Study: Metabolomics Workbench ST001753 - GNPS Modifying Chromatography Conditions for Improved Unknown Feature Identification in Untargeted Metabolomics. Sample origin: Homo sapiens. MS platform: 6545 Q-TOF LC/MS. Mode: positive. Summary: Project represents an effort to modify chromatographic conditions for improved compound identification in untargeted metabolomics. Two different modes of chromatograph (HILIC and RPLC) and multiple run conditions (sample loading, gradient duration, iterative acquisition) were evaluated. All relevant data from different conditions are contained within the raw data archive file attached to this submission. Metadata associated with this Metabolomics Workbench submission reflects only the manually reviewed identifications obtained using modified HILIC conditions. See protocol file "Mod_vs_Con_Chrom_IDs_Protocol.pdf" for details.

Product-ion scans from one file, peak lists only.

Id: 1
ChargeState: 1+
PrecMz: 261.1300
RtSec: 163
mz: [117.057, 124.089, 144.069, 242.944, 261.131]
ab: [18, 42, 6, 16, 100]

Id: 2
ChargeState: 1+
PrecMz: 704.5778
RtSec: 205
mz: [184.072, 185.076, 704.576]
ab: [100, 12, 22]

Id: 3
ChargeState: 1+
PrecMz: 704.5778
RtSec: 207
mz: [184.073, 185.075, 704.579]
ab: [100, 16, 24]

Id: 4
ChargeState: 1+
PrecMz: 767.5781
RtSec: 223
mz: [184.073, 185.076, 767.577]
ab: [100, 12, 78]

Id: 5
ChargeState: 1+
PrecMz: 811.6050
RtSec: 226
mz: [184.073, 185.076, 811.604]
ab: [72, 10, 100]

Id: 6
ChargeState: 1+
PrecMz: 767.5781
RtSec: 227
mz: [184.073, 185.076, 767.576]
ab: [100, 11, 66]

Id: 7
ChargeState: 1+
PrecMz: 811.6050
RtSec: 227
mz: [184.073, 185.076, 811.604]
ab: [78, 11, 100]

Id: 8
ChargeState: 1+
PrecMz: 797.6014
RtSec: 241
mz: [184.073, 185.076, 797.593]
ab: [100, 9, 77]

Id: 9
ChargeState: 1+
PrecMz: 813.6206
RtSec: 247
mz: [184.072, 185.075, 813.619]
ab: [82, 10, 100]

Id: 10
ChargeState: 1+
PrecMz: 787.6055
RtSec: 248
mz: [184.073, 185.076, 787.604]
ab: [85, 10, 100]

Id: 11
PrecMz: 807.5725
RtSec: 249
mz: [184.073, 807.572]
ab: [100, 43]

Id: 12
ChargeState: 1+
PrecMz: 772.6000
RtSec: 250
mz: [184.073]
ab: [100]

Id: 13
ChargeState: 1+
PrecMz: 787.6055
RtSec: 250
mz: [184.073, 185.076, 787.604]
ab: [86, 10, 100]

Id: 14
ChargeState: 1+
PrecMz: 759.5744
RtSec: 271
mz: [184.073, 185.076, 759.573]
ab: [100, 12, 95]

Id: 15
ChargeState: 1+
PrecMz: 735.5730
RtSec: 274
mz: [184.073, 185.076, 735.572]
ab: [100, 15, 95]

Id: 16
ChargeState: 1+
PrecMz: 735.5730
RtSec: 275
mz: [184.072, 185.076, 735.572]
ab: [100, 16, 77]

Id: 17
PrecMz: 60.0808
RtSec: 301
mz: [44.050, 45.058, 60.081]
ab: [100, 36, 19]

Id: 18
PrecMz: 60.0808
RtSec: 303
mz: [44.050, 45.058, 60.081]
ab: [100, 38, 22]

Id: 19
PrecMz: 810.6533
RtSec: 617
mz: [184.073, 185.074, 810.657]
ab: [100, 4, 15]

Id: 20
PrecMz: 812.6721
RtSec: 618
mz: [184.073, 185.076, 812.671]
ab: [100, 8, 23]

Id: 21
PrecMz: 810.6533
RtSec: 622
mz: [184.072, 810.652]
ab: [100, 17]

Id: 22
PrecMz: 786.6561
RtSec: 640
mz: [184.073, 185.076, 786.656]
ab: [100, 10, 21]

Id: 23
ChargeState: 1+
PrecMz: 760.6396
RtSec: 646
mz: [184.073, 185.076, 760.639]
ab: [100, 18, 29]

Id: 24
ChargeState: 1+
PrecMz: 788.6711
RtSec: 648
mz: [184.072, 185.075, 788.669]
ab: [100, 15, 49]

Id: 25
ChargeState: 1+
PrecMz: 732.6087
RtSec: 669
mz: [184.073, 185.075, 732.609]
ab: [100, 19, 27]

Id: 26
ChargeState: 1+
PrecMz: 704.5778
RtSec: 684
mz: [184.073, 185.076, 704.576]
ab: [100, 19, 25]

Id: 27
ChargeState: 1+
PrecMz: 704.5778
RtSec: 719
mz: [184.073, 185.076, 704.578]
ab: [100, 16, 21]

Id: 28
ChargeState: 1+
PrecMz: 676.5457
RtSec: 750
mz: [184.072, 185.077, 676.547]
ab: [100, 20, 24]

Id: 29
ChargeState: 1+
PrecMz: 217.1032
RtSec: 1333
mz: [45.046, 80.948, 132.582, 217.103]
ab: [16, 96, 4, 100]

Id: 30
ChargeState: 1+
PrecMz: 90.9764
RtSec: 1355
mz: [46.988, 62.929, 65.039]
ab: [100, 18, 18]
